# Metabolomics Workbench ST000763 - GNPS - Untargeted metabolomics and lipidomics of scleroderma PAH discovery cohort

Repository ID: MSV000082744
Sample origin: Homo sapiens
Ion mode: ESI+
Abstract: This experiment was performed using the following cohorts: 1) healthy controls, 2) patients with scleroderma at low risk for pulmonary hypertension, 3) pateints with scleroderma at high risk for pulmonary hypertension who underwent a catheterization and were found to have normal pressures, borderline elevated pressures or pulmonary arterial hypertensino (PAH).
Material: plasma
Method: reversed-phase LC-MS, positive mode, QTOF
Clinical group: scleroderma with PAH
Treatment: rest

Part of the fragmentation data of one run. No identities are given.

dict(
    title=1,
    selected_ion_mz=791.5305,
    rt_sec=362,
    peakList=[(184.0731,0.22),(369.3485,0.09),(370.3533,0.09),(650.5215,0.04),(732.5490,0.07),(733.5518,1.00),(754.5328,0.20),(758.5609,0.07),(759.5624,0.06)]
)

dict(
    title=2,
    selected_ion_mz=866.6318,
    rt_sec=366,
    peakList=[(184.0724,0.16),(782.5565,0.07),(783.5692,0.62),(807.5706,0.04),(808.5777,1.00),(866.6295,0.28)]
)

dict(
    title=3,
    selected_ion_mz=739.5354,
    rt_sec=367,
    peakList=[(556.5038,0.56),(680.4922,1.00)]
)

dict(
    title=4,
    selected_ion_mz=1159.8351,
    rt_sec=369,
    peakList=[(184.0734,0.04),(597.4714,0.07),(721.4754,0.11),(758.5472,0.07),(758.5744,0.09),(759.5457,0.05),(759.5759,0.05),(780.5475,1.00),(781.5582,0.44),(782.5602,0.11),(804.5353,0.12),(1159.8243,1.00)]
)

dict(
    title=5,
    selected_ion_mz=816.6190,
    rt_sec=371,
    peakList=[(184.0738,0.13),(758.5677,1.00),(816.6155,0.22)]
)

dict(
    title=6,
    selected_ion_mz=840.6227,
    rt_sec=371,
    peakList=[(184.0742,0.10),(782.5660,1.00),(840.6154,0.22)]
)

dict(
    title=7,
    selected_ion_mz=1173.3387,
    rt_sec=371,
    peakList=[(184.0739,0.07),(721.4762,0.04),(758.5676,0.69),(780.5476,1.00),(781.5370,0.05),(781.5600,0.07),(782.5648,0.10),(783.5557,0.04),(804.5580,0.07),(805.5630,0.06),(808.5836,0.38),(830.5636,0.54),(1173.3380,0.73)]
)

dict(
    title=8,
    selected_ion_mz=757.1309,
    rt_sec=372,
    peakList=[(184.0742,1.00),(185.0761,0.16),(478.3190,0.06),(575.5026,0.07),(733.5566,0.08)]
)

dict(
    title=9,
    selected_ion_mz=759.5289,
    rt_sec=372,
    peakList=[(86.0984,0.04),(125.0003,0.10),(184.0728,1.00),(185.0750,0.42),(497.3414,0.04),(757.1461,0.16)]
)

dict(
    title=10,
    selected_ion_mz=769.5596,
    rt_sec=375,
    peakList=[(184.0731,0.73),(185.0765,0.08),(564.5129,0.04),(586.4831,0.11),(597.4807,0.10),(600.5005,0.05),(710.4829,0.22),(721.4752,0.12),(758.5684,1.00),(759.5699,0.05)]
)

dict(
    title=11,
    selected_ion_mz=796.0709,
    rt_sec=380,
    peakList=[(184.0730,0.34),(623.4939,0.14),(624.4996,0.06),(747.4917,0.15),(748.4910,0.12),(784.5823,1.00),(785.5831,0.85),(790.5712,0.08),(796.0745,0.24)]
)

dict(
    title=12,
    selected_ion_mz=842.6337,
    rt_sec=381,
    peakList=[(184.0734,0.10),(784.5805,1.00),(842.6319,0.21)]
)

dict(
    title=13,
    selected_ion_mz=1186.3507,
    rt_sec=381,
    peakList=[(758.5788,0.04),(780.5408,0.14),(780.5625,0.08),(781.5440,0.14),(782.5551,0.07),(784.5798,0.34),(785.5887,0.10),(796.5803,0.04),(804.5574,0.05),(806.5592,0.41),(807.5604,0.20),(808.5633,0.08),(830.5586,0.04),(1186.3433,1.00)]
)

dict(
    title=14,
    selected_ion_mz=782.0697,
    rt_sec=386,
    peakList=[(184.0733,1.00),(571.5369,0.10),(598.4696,0.08),(694.5085,0.12),(722.4784,0.13),(731.6012,0.56),(732.5965,0.28),(736.5636,0.09),(753.5846,0.76),(754.5747,0.10),(754.5994,0.27),(755.5793,0.13),(756.5453,0.14),(782.0620,0.35)]
)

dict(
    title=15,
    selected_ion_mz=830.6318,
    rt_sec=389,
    peakList=[(184.0735,0.14),(742.5712,0.05),(743.5742,0.39),(772.5826,1.00),(830.6334,0.26)]
)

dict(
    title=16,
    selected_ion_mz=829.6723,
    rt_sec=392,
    peakList=[(184.0727,0.15),(742.5699,1.00),(771.5963,0.11),(829.6680,0.34)]
)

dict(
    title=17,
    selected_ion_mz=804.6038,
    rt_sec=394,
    peakList=[(184.0731,1.00),(413.2652,0.10),(414.2679,0.08),(478.3276,0.05),(504.3383,0.05),(605.5468,0.05),(745.5855,0.07),(746.5861,0.90),(760.5784,0.22),(768.5880,0.05)]
)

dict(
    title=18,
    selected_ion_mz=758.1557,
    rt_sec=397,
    peakList=[(184.0738,1.00),(185.0764,0.05)]
)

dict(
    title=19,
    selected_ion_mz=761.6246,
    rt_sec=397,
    peakList=[(125.0003,0.09),(184.0728,1.00),(185.0753,0.43),(497.3426,0.04),(759.1559,0.17)]
)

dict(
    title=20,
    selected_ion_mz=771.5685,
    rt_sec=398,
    peakList=[(184.0734,1.00),(185.0761,0.17),(599.4993,0.07),(723.4894,0.09),(760.5806,0.70)]
)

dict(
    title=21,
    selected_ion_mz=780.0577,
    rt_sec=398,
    peakList=[(184.0725,0.09),(478.3261,0.07),(479.3338,0.03),(504.3477,0.08),(505.3480,0.04),(596.5339,0.05),(638.9271,0.01),(651.4521,0.02),(651.9338,0.03),(720.5245,0.08),(760.5452,0.02),(760.5836,0.04),(761.5797,0.03),(780.0569,1.00)]
)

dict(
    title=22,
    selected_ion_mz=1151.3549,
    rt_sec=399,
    peakList=[(184.0652,0.05),(723.4920,0.07),(748.5667,0.04),(757.6218,0.12),(760.5856,0.95),(768.5970,0.04),(780.5985,0.10),(782.5608,1.00),(783.5696,0.13),(857.5826,0.07),(1151.3610,0.71)]
)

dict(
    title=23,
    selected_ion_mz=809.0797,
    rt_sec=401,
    peakList=[(146.9817,0.12),(184.0728,0.23),(603.5319,0.26),(604.5411,0.09),(625.5139,0.85),(626.5190,0.26),(749.5040,1.00),(750.5078,0.45),(760.5778,0.21),(761.5828,0.18),(782.5585,0.19),(783.5695,0.18),(809.0793,0.62)]
)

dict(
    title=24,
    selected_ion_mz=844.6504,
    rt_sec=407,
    peakList=[(184.0731,0.11),(786.5967,1.00),(844.6484,0.23)]
)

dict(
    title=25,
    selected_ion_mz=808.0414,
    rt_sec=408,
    peakList=[(184.0729,0.45),(185.0767,0.05),(625.5080,0.05),(749.5082,0.09),(786.5952,0.81),(787.6002,1.00),(788.6054,0.43)]
)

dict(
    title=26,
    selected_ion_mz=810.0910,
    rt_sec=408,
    peakList=[(184.0734,1.00),(626.5164,0.12),(750.5071,0.16),(786.5941,0.12),(787.6042,0.10),(808.5786,0.15),(810.0825,0.08)]
)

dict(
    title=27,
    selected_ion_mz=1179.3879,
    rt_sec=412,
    peakList=[(742.5686,0.39),(766.5735,0.49),(780.5981,0.43),(782.5737,0.16),(786.5974,1.00),(787.5828,0.19),(792.6231,0.19),(796.5837,0.30),(797.5898,0.27),(805.5937,0.20),(808.5787,0.65),(809.5670,0.52),(831.6324,0.31),(832.5668,0.17)]
)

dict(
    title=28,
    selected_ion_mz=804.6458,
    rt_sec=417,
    peakList=[(184.0728,0.13),(413.2654,0.05),(414.2678,0.05),(746.6014,1.00),(804.6532,0.46)]
)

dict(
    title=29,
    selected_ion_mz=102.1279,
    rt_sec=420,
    peakList=[(58.0681,0.03),(60.0480,0.58),(60.0849,0.37),(102.1293,1.00)]
)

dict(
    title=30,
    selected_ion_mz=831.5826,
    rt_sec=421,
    peakList=[(184.0737,0.12),(185.0752,0.03),(413.2597,0.03),(506.3468,0.04),(528.3348,0.05),(648.5589,0.04),(648.5885,0.04),(689.4803,0.05),(744.5842,0.13),(772.5603,0.12),(773.6226,0.37),(812.6129,0.03),(819.6431,0.04),(831.5928,1.00)]
)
